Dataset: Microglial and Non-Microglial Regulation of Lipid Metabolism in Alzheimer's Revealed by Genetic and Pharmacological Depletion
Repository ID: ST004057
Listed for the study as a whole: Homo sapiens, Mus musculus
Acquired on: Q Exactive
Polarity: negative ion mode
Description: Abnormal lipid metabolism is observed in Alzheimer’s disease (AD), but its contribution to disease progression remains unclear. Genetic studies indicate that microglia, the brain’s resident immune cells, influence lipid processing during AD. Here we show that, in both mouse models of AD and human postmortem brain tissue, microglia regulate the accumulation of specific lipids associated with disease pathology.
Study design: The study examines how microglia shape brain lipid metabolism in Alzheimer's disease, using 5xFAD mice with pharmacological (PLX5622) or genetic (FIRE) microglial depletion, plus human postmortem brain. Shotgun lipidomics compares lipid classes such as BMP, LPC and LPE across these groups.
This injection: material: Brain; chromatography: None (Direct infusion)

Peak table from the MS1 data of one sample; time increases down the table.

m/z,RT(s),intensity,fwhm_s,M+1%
783.568,49,4.9e4,4,-
846.478,50,5.0e4,4,-
553.274,50,3.9e4,4,-
860.470,51,5.1e4,3,-
852.638,51,4.6e4,4,-
819.610,51,4.9e4,4,-
640.343,51,4.4e4,4,-
791.596,52,4.5e4,6,-
902.635,52,3.9e4,6,-
873.593,53,5.4e4,5,-
626.525,53,5.1e4,5,-
832.541,53,5.0e4,8,-
932.492,53,4.8e4,4,-
802.494,54,5.4e4,13,-
732.551,54,5.3e4,12,-
877.528,54,4.9e4,5,-
884.470,54,5.2e4,10,-
725.432,54,5.2e4,4,-
860.937,54,5.0e4,4,-
684.471,55,4.9e4,5,-
857.536,55,5.1e4,4,-
860.470,55,4.9e4,4,-
860.552,56,4.6e4,5,-
641.525,60,5.3e4,14,-
822.630,60,5.0e4,3,-
582.233,60,4.8e4,5,-
852.639,60,5.1e4,6,-
860.937,60,4.8e4,7,-
892.926,60,3.7e4,4,-
592.946,61,4.4e4,8,-
877.528,62,5.4e4,6,-
851.588,62,5.3e4,6,-
876.932,62,4.9e4,6,-
776.398,63,5.2e4,4,-
968.939,63,5.1e4,7,-
591.399,63,5.0e4,4,-
629.373,63,5.3e4,8,-
890.680,63,4.6e4,4,-
604.513,64,5.1e4,7,-
873.592,64,4.7e4,7,-
824.472,64,5.5e4,5,-
736.436,64,5.4e4,3,-
632.445,64,5.3e4,8,-
837.471,64,5.0e4,13,-
875.489,64,4.3e4,3,-
868.540,64,4.3e4,3,-
568.265,64,3.8e4,4,-
950.441,65,4.6e4,6,-
919.596,65,4.7e4,4,-
819.609,65,4.5e4,5,-
796.462,66,5.2e4,5,-
782.405,66,3.9e4,5,-
905.598,67,4.3e4,4,-
786.498,67,5.0e4,4,-
886.505,67,4.1e4,3,-
760.582,68,3.3e4,4,-
591.399,69,4.5e4,4,-
611.093,69,5.3e4,6,-
888.502,69,4.7e4,6,-
816.545,69,4.4e4,6,-
725.527,69,3.4e4,4,-
919.596,71,5.5e4,7,-
945.501,71,5.4e4,7,-
628.380,71,4.9e4,3,-
861.546,72,5.0e4,6,-
542.372,72,4.0e4,3,-
606.886,72,5.3e4,5,-
838.536,72,5.3e4,9,-
760.582,72,4.6e4,3,-
902.634,72,4.4e4,6,-
790.416,72,3.9e4,3,-
654.556,73,5.0e4,7,-
856.514,73,4.9e4,6,-
501.279,73,4.9e4,4,-
651.472,73,4.4e4,3,-
685.551,73,3.8e4,6,-
906.592,74,4.5e4,4,-
626.525,76,4.8e4,12,-
628.380,76,5.5e4,18,-
923.609,76,4.7e4,4,-
650.400,76,4.7e4,9,-
718.535,77,5.4e4,4,-
868.945,77,5.4e4,4,-
791.597,77,5.4e4,10,-
901.539,77,4.9e4,6,-
819.571,77,4.7e4,9,-
908.920,77,4.5e4,5,-
826.347,77,4.2e4,4,-
843.590,78,4.3e4,4,-
500.252,78,4.1e4,7,-
824.351,79,5.4e4,9,-
504.954,79,5.1e4,6,-
568.265,79,4.5e4,5,-
874.603,80,5.0e4,6,-
639.509,80,4.2e4,4,-
838.366,80,4.0e4,4,-
654.556,80,4.0e4,4,-
604.476,82,5.2e4,3,-
910.934,82,4.5e4,5,-
876.932,82,5.4e4,10,-
